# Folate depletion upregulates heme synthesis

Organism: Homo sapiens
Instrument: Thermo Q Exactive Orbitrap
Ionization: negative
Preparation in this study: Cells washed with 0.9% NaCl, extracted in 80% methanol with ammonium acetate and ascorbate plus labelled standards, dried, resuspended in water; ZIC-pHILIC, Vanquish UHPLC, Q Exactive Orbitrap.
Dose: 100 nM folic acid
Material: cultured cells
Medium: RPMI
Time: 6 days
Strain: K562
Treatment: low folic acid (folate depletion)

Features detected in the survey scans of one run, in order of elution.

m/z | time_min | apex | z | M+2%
241.046 | 2.82 | 8.0e4 | - | -
351.083 | 2.84 | 2.6e5 | - | -
303.072 | 2.84 | 2.0e5 | - | -
282.062 | 2.84 | 1.4e5 | - | -
249.051 | 2.84 | 1.2e5 | - | -
211.025 | 2.86 | 7.5e5 | - | -
242.067 | 2.86 | 6.4e5 | 1 | -
305.051 | 2.86 | 6.2e5 | 1 | -
121.041 | 2.86 | 5.5e5 | - | -
101.061 | 2.86 | 5.1e5 | - | -
302.052 | 2.86 | 4.8e5 | - | -
195.030 | 2.86 | 4.2e5 | - | -
206.039 | 2.86 | 3.6e5 | - | -
231.014 | 2.86 | 2.7e5 | - | -
237.052 | 2.86 | 2.6e5 | - | -
227.067 | 2.86 | 1.4e5 | - | -
252.051 | 2.86 | 1.3e5 | - | -
222.041 | 2.86 | 1.2e5 | - | -
155.035 | 2.86 | 1.2e5 | - | -
193.062 | 2.86 | 1.1e5 | - | -
177.040 | 2.86 | 1.0e5 | - | -
202.036 | 2.86 | 9.7e4 | - | -
167.035 | 2.86 | 9.2e4 | - | -
116.959 | 2.86 | 9.2e4 | - | -
235.036 | 2.86 | 7.7e4 | - | -
185.045 | 2.89 | 6.6e5 | - | -
233.030 | 2.89 | 4.8e5 | - | -
413.084 | 2.89 | 3.3e5 | 1 | -
217.035 | 2.89 | 3.2e5 | - | -
231.051 | 2.89 | 3.0e5 | - | -
318.083 | 2.89 | 2.7e5 | - | -
358.078 | 2.89 | 2.5e5 | - | -
72.009 | 2.89 | 2.3e5 | - | -
404.083 | 2.89 | 1.9e5 | - | -
311.168 | 2.89 | 1.1e5 | - | -
250.144 | 2.89 | 9.7e4 | - | -
236.105 | 2.89 | 9.6e4 | - | -
251.067 | 2.89 | 9.3e4 | - | -
335.052 | 2.89 | 8.5e4 | - | -
353.062 | 2.89 | 8.3e4 | - | -
394.099 | 2.89 | 8.0e4 | - | -
390.068 | 2.89 | 7.7e4 | - | -
258.025 | 2.89 | 7.4e4 | - | -
124.988 | 2.93 | 2.5e5 | - | -
387.076 | 2.93 | 1.9e5 | - | -
225.051 | 2.93 | 1.3e5 | - | -
370.078 | 2.93 | 1.2e5 | - | -
337.067 | 2.93 | 1.2e5 | - | -
296.077 | 2.93 | 1.0e5 | - | -
273.073 | 2.93 | 9.8e4 | - | -
397.088 | 2.93 | 8.9e4 | - | -
303.082 | 2.93 | 8.9e4 | - | -
340.103 | 2.93 | 7.7e4 | - | -
322.078 | 2.93 | 7.7e4 | - | -
157.003 | 2.97 | 7.2e5 | - | -
98.001 | 2.97 | 6.8e5 | - | -
275.029 | 2.97 | 4.5e5 | 1 | -
166.051 | 2.97 | 2.3e5 | - | -
356.099 | 2.97 | 2.2e5 | 1 | -
286.093 | 2.97 | 1.9e5 | - | -
400.052 | 2.97 | 1.4e5 | - | -
338.063 | 2.97 | 1.4e5 | - | -
345.094 | 2.97 | 1.3e5 | - | -
353.099 | 2.97 | 1.3e5 | - | -
268.082 | 2.97 | 1.3e5 | - | -
369.058 | 2.97 | 1.2e5 | - | -
235.035 | 2.97 | 1.2e5 | - | -
240.014 | 2.97 | 1.0e5 | - | -
242.030 | 2.97 | 9.9e4 | - | -
311.052 | 2.99 | 2.6e5 | - | -
155.046 | 3.00 | 7.6e5 | - | -
315.036 | 3.00 | 3.6e5 | - | -
239.535 | 3.00 | 3.2e5 | - | -
89.024 | 3.00 | 2.8e5 | - | -
328.067 | 3.00 | 2.5e5 | - | -
380.062 | 3.00 | 2.2e5 | - | -
419.064 | 3.00 | 2.2e5 | - | -
357.046 | 3.00 | 1.9e5 | - | -
331.078 | 3.00 | 1.6e5 | - | -
335.062 | 3.00 | 1.4e5 | - | -
312.036 | 3.00 | 1.3e5 | - | -
392.119 | 3.00 | 1.2e5 | - | -
263.041 | 3.00 | 1.2e5 | - | -
341.034 | 3.00 | 1.2e5 | - | -
343.067 | 3.00 | 1.1e5 | - | -
239.139 | 3.00 | 1.0e5 | - | -
165.019 | 3.04 | 7.2e5 | - | -
211.036 | 3.04 | 5.8e5 | - | -
173.009 | 3.04 | 3.8e5 | - | -
268.046 | 3.04 | 3.3e5 | - | -
183.041 | 3.04 | 3.1e5 | - | -
194.046 | 3.04 | 2.9e5 | - | -
367.088 | 3.04 | 2.9e5 | - | -
115.051 | 3.04 | 2.8e5 | - | -
340.031 | 3.04 | 2.8e5 | - | -
260.041 | 3.04 | 2.1e5 | - | -
253.046 | 3.04 | 2.1e5 | - | -
224.056 | 3.04 | 2.0e5 | - | -
100.040 | 3.04 | 1.9e5 | - | -
296.041 | 3.04 | 1.9e5 | - | -
318.046 | 3.04 | 1.8e5 | - | -
235.072 | 3.04 | 1.7e5 | - | -
373.089 | 3.04 | 1.7e5 | - | -
245.947 | 3.04 | 1.5e5 | - | -
239.067 | 3.04 | 1.4e5 | - | -
311.060 | 3.04 | 1.4e5 | - | -
348.094 | 3.04 | 1.3e5 | - | -
406.098 | 3.04 | 1.2e5 | - | -
515.067 | 3.04 | 1.2e5 | - | -
555.084 | 3.04 | 1.2e5 | - | -
238.127 | 3.04 | 1.1e5 | - | -
375.031 | 3.04 | 1.1e5 | - | -
381.046 | 3.04 | 1.1e5 | - | -
327.055 | 3.04 | 1.0e5 | - | -
372.093 | 3.04 | 1.0e5 | - | -
439.074 | 3.04 | 9.7e4 | - | -
303.083 | 3.04 | 9.5e4 | - | -
443.094 | 3.07 | 4.5e5 | 1 | -
285.025 | 3.07 | 4.4e5 | 1 | -
131.035 | 3.07 | 3.6e5 | - | -
88.004 | 3.07 | 3.5e5 | - | -
290.051 | 3.07 | 2.3e5 | - | -
375.057 | 3.07 | 2.2e5 | - | -
333.046 | 3.07 | 1.8e5 | - | -
446.094 | 3.07 | 1.3e5 | - | -
375.076 | 3.07 | 1.2e5 | - | -
360.093 | 3.07 | 1.1e5 | - | -
283.093 | 3.07 | 9.7e4 | - | -
286.082 | 3.07 | 9.4e4 | - | -
397.089 | 3.07 | 9.2e4 | - | -
285.062 | 3.07 | 9.2e4 | - | -
346.041 | 3.07 | 9.0e4 | - | -
287.077 | 3.07 | 8.8e4 | - | -
265.046 | 3.07 | 8.4e4 | - | -
226.044 | 3.07 | 7.8e4 | - | -
301.057 | 3.07 | 7.6e4 | - | -
308.089 | 3.07 | 7.5e4 | - | -
310.057 | 3.11 | 7.5e5 | - | -
200.020 | 3.11 | 5.2e5 | - | -
384.057 | 3.11 | 5.0e5 | - | -
144.030 | 3.11 | 4.0e5 | - | -
170.046 | 3.11 | 2.3e5 | - | -
270.025 | 3.11 | 2.2e5 | - | -
102.056 | 3.11 | 1.9e5 | - | -
302.088 | 3.11 | 1.3e5 | - | -
281.248 | 3.11 | 1.2e5 | - | -
265.083 | 3.11 | 1.2e5 | - | -
320.062 | 3.11 | 1.0e5 | - | -
256.082 | 3.11 | 9.5e4 | - | -
122.967 | 3.11 | 9.1e4 | - | -
273.072 | 3.11 | 7.8e4 | - | -
323.052 | 3.11 | 7.7e4 | - | -
244.082 | 3.11 | 7.3e4 | - | -
325.068 | 3.15 | 4.4e5 | 1 | -
101.032 | 3.15 | 3.8e5 | - | -
342.046 | 3.15 | 2.6e5 | 1 | -
98.025 | 3.15 | 1.4e5 | - | -
299.051 | 3.15 | 1.3e5 | - | -
105.936 | 3.15 | 1.2e5 | - | -
179.056 | 3.15 | 1.2e5 | - | -
123.902 | 3.15 | 1.2e5 | - | -
271.009 | 3.15 | 1.1e5 | - | -
126.056 | 3.15 | 1.1e5 | - | -
577.105 | 3.15 | 1.1e5 | 1 | -
276.072 | 3.15 | 8.6e4 | - | -
369.094 | 3.15 | 8.4e4 | - | -
239.019 | 3.15 | 7.4e4 | - | -
220.178 | 3.15 | 7.4e4 | - | -
291.072 | 3.15 | 7.2e4 | - | -
306.060 | 3.17 | 1.9e5 | - | -
233.030 | 3.18 | 5.1e5 | 1 | -
200.056 | 3.18 | 4.5e5 | - | -
196.061 | 3.18 | 4.3e5 | - | -
139.051 | 3.18 | 4.1e5 | - | -
374.073 | 3.18 | 3.6e5 | - | -
95.025 | 3.18 | 3.1e5 | - | -
383.073 | 3.18 | 2.3e5 | - | -
378.068 | 3.18 | 2.2e5 | - | -
554.079 | 3.18 | 2.2e5 | - | -
188.056 | 3.18 | 2.2e5 | - | -
355.078 | 3.18 | 1.9e5 | - | -
390.068 | 3.18 | 1.9e5 | - | -
312.072 | 3.18 | 1.7e5 | - | -
272.077 | 3.18 | 1.7e5 | - | -
199.072 | 3.18 | 1.6e5 | - | -
114.936 | 3.18 | 1.6e5 | - | -
247.046 | 3.18 | 1.6e5 | - | -
430.099 | 3.18 | 1.3e5 | - | -
223.072 | 3.18 | 1.1e5 | - | -
307.067 | 3.18 | 1.1e5 | - | -
259.064 | 3.18 | 9.8e4 | - | -
252.051 | 3.18 | 9.5e4 | - | -
289.020 | 3.18 | 9.0e4 | - | -
245.049 | 3.18 | 8.8e4 | - | -
400.089 | 3.18 | 8.5e4 | - | -
409.125 | 3.18 | 7.9e4 | - | -
453.028 | 3.22 | 7.5e5 | 1 | -
109.041 | 3.22 | 5.5e5 | - | -
317.051 | 3.22 | 5.0e5 | 1 | 9
305.051 | 3.22 | 3.3e5 | - | -
96.993 | 3.22 | 2.4e5 | - | -
235.121 | 3.22 | 2.0e5 | - | -
111.004 | 3.22 | 2.0e5 | - | -
387.037 | 3.22 | 1.8e5 | - | -
129.092 | 3.22 | 1.3e5 | - | -
163.025 | 3.22 | 1.3e5 | - | -
127.030 | 3.22 | 1.2e5 | - | -
385.060 | 3.22 | 1.1e5 | - | -
247.034 | 3.22 | 9.6e4 | - | -
222.040 | 3.22 | 9.5e4 | - | -
368.062 | 3.22 | 8.9e4 | - | -
289.088 | 3.22 | 7.2e4 | - | -
186.017 | 3.25 | 6.3e5 | - | -
99.045 | 3.25 | 5.8e5 | - | -
100.016 | 3.25 | 4.4e5 | - | -
186.956 | 3.25 | 3.8e5 | - | -
215.009 | 3.25 | 3.7e5 | - | -
123.020 | 3.25 | 3.5e5 | - | -
115.040 | 3.25 | 2.2e5 | - | -
269.078 | 3.25 | 2.0e5 | - | -
439.099 | 3.25 | 1.9e5 | - | -
354.047 | 3.25 | 1.9e5 | - | -
238.072 | 3.25 | 1.8e5 | - | -
231.051 | 3.25 | 1.7e5 | - | -
259.057 | 3.25 | 1.7e5 | - | -
225.051 | 3.25 | 1.6e5 | - | -
282.062 | 3.25 | 1.5e5 | - | -
154.998 | 3.25 | 1.4e5 | - | -
329.051 | 3.25 | 1.2e5 | - | -
230.030 | 3.25 | 1.1e5 | - | -
301.068 | 3.25 | 9.5e4 | - | -
343.067 | 3.25 | 8.1e4 | - | -
385.089 | 3.25 | 7.2e4 | - | -
128.011 | 3.29 | 7.1e5 | - | -
196.025 | 3.29 | 6.7e5 | - | -
221.066 | 3.29 | 6.4e5 | - | -
103.040 | 3.29 | 5.9e5 | - | -
129.056 | 3.29 | 5.8e5 | - | -
113.024 | 3.29 | 4.5e5 | - | -
257.030 | 3.29 | 3.9e5 | - | -
143.108 | 3.29 | 3.8e5 | - | -
261.025 | 3.29 | 3.4e5 | - | -
124.040 | 3.29 | 3.3e5 | - | -
87.045 | 3.29 | 2.5e5 | - | -
115.076 | 3.29 | 2.3e5 | - | -
158.046 | 3.29 | 2.1e5 | - | -
196.998 | 3.29 | 1.3e5 | - | -
227.201 | 3.29 | 1.3e5 | - | -
233.154 | 3.29 | 1.2e5 | - | -
293.070 | 3.29 | 1.2e5 | - | -
276.535 | 3.29 | 1.1e5 | - | -
359.043 | 3.29 | 1.1e5 | - | -
250.035 | 3.29 | 1.0e5 | - | -
83.014 | 3.29 | 1.0e5 | - | -
314.088 | 3.29 | 8.5e4 | - | -
239.067 | 3.29 | 8.4e4 | - | -
310.068 | 3.29 | 8.1e4 | - | -
377.036 | 3.29 | 7.9e4 | - | -
411.038 | 3.29 | 7.5e4 | - | -
161.045 | 3.29 | 7.3e4 | - | -
353.099 | 3.29 | 7.2e4 | - | -
264.160 | 3.29 | 7.2e4 | - | -
315.036 | 3.31 | 1.1e5 | - | -
231.031 | 3.31 | 7.3e4 | - | -
204.981 | 3.33 | 7.5e5 | - | -
168.030 | 3.33 | 6.6e5 | - | -
127.004 | 3.33 | 6.6e5 | - | -
227.056 | 3.33 | 4.5e5 | - | -
277.056 | 3.33 | 3.7e5 | 1 | -
100.985 | 3.33 | 3.4e5 | - | -
197.020 | 3.33 | 2.7e5 | - | -
319.067 | 3.33 | 2.5e5 | 1 | 78
324.073 | 3.33 | 1.8e5 | 1 | -
227.031 | 3.33 | 1.7e5 | - | -
415.052 | 3.33 | 1.6e5 | - | -
183.030 | 3.33 | 1.2e5 | - | -
425.034 | 3.33 | 1.2e5 | - | -
167.035 | 3.33 | 1.2e5 | - | -
345.082 | 3.33 | 1.0e5 | - | -
125.024 | 3.33 | 7.7e4 | - | -
254.030 | 3.36 | 7.2e5 | 1 | -
186.957 | 3.36 | 2.9e5 | - | -
190.032 | 3.36 | 2.6e5 | - | -
513.052 | 3.36 | 2.6e5 | 1 | -
259.057 | 3.36 | 2.5e5 | - | -
296.077 | 3.36 | 2.0e5 | - | -
497.057 | 3.36 | 2.0e5 | - | -
267.051 | 3.36 | 1.8e5 | - | -
191.056 | 3.36 | 1.4e5 | - | -
234.062 | 3.36 | 1.2e5 | - | -
321.082 | 3.36 | 1.1e5 | - | -
306.088 | 3.36 | 1.1e5 | - | -
253.019 | 3.36 | 1.1e5 | - | -
239.140 | 3.36 | 9.3e4 | - | -
339.036 | 3.36 | 8.4e4 | - | -
265.035 | 3.36 | 8.1e4 | - | -
405.067 | 3.36 | 7.7e4 | - | -
187.037 | 3.40 | 5.1e5 | - | -
87.009 | 3.40 | 2.3e5 | - | -
201.051 | 3.40 | 1.9e5 | - | -
243.062 | 3.40 | 1.8e5 | - | -
259.064 | 3.40 | 1.2e5 | - | -
283.093 | 3.40 | 1.1e5 | - | -
152.054 | 3.40 | 1.0e5 | - | -
240.013 | 3.40 | 9.8e4 | - | -
231.014 | 3.40 | 8.2e4 | - | -
258.025 | 3.40 | 7.6e4 | - | -
239.067 | 3.40 | 7.2e4 | - | -
383.042 | 3.42 | 3.2e5 | 1 | -
115.003 | 3.43 | 5.0e5 | - | -
107.061 | 3.43 | 4.4e5 | - | -
235.046 | 3.43 | 4.0e5 | - | -
126.019 | 3.43 | 4.0e5 | - | -
72.993 | 3.43 | 3.8e5 | - | -
345.063 | 3.43 | 3.0e5 | - | -
267.062 | 3.43 | 2.6e5 | - | -
259.031 | 3.43 | 1.9e5 | - | -
545.077 | 3.43 | 1.8e5 | - | -
382.046 | 3.43 | 1.7e5 | - | -
170.009 | 3.43 | 1.7e5 | - | -
259.034 | 3.43 | 1.6e5 | - | -
73.029 | 3.43 | 1.5e5 | - | -
251.067 | 3.43 | 1.4e5 | - | -
122.025 | 3.43 | 1.2e5 | - | -
138.020 | 3.43 | 1.2e5 | - | -
339.047 | 3.43 | 1.2e5 | - | -
135.945 | 3.43 | 1.1e5 | - | -
209.009 | 3.43 | 1.1e5 | - | -
147.030 | 3.43 | 1.0e5 | - | -
416.084 | 3.43 | 1.0e5 | - | -
309.073 | 3.43 | 9.9e4 | - | -
122.967 | 3.43 | 9.9e4 | - | -
236.105 | 3.43 | 8.4e4 | - | -
337.078 | 3.43 | 8.1e4 | - | -
263.041 | 3.43 | 7.4e4 | - | -
241.035 | 3.45 | 7.3e5 | 1 | -
230.067 | 3.45 | 6.2e5 | 1 | -
307.084 | 3.45 | 5.0e5 | 1 | -
141.030 | 3.47 | 2.8e5 | - | -
206.067 | 3.47 | 2.6e5 | - | -
213.012 | 3.47 | 1.9e5 | - | -
285.042 | 3.47 | 1.8e5 | - | -
136.004 | 3.47 | 1.7e5 | - | -
308.041 | 3.47 | 1.5e5 | - | -
105.046 | 3.47 | 1.4e5 | - | -
220.179 | 3.47 | 1.3e5 | - | -
173.057 | 3.47 | 1.1e5 | - | -
145.050 | 3.47 | 1.1e5 | - | -
113.035 | 3.47 | 9.9e4 | - | -
341.116 | 3.47 | 9.9e4 | - | -
169.098 | 3.47 | 9.9e4 | - | -
195.041 | 3.47 | 9.4e4 | - | -
149.994 | 3.47 | 9.2e4 | - | -
372.057 | 3.47 | 8.3e4 | - | -
219.040 | 3.47 | 8.2e4 | - | -
275.060 | 3.47 | 7.5e4 | - | -
300.072 | 3.49 | 2.4e5 | 1 | -
203.020 | 3.50 | 7.2e5 | 1 | -
182.046 | 3.50 | 6.0e5 | - | -
399.057 | 3.50 | 5.8e5 | 1 | -
110.025 | 3.50 | 3.2e5 | - | -
237.040 | 3.50 | 2.3e5 | - | -
146.046 | 3.50 | 2.2e5 | - | -
417.085 | 3.50 | 1.6e5 | - | -
289.075 | 3.50 | 1.6e5 | - | -
173.009 | 3.50 | 1.5e5 | - | -
169.025 | 3.50 | 1.4e5 | - | -
234.002 | 3.50 | 9.0e4 | - | -
213.060 | 3.50 | 8.4e4 | - | -
286.076 | 3.50 | 8.0e4 | - | -
180.997 | 3.54 | 1.9e5 | - | -
93.046 | 3.54 | 1.7e5 | - | -
325.056 | 3.54 | 1.5e5 | - | -
166.014 | 3.54 | 1.2e5 | - | -
201.976 | 3.54 | 1.1e5 | - | -
255.089 | 3.54 | 1.1e5 | - | -
182.009 | 3.54 | 1.0e5 | - | -
380.080 | 3.54 | 8.1e4 | - | -
188.020 | 3.54 | 7.8e4 | - | -
154.998 | 3.54 | 7.6e4 | - | -
255.014 | 3.54 | 7.2e4 | - | -
373.041 | 3.56 | 5.4e5 | 1 | -
279.051 | 3.56 | 1.3e5 | - | -
350.088 | 3.56 | 1.1e5 | - | -
236.020 | 3.56 | 1.0e5 | - | -
311.088 | 3.56 | 7.8e4 | - | -
285.073 | 3.58 | 7.3e5 | - | -
205.035 | 3.58 | 7.1e5 | - | -
334.078 | 3.58 | 7.1e5 | 1 | -
212.056 | 3.58 | 6.6e5 | - | -
185.056 | 3.58 | 6.4e5 | - | -
274.057 | 3.58 | 6.1e5 | - | -
408.095 | 3.58 | 5.5e5 | 1 | -
271.045 | 3.58 | 5.2e5 | 1 | -
199.025 | 3.58 | 4.5e5 | - | -
392.083 | 3.58 | 2.7e5 | 1 | -
321.046 | 3.58 | 2.1e5 | - | -
189.040 | 3.58 | 2.1e5 | - | -
98.025 | 3.58 | 1.9e5 | - | -
292.039 | 3.58 | 1.3e5 | 1 | -
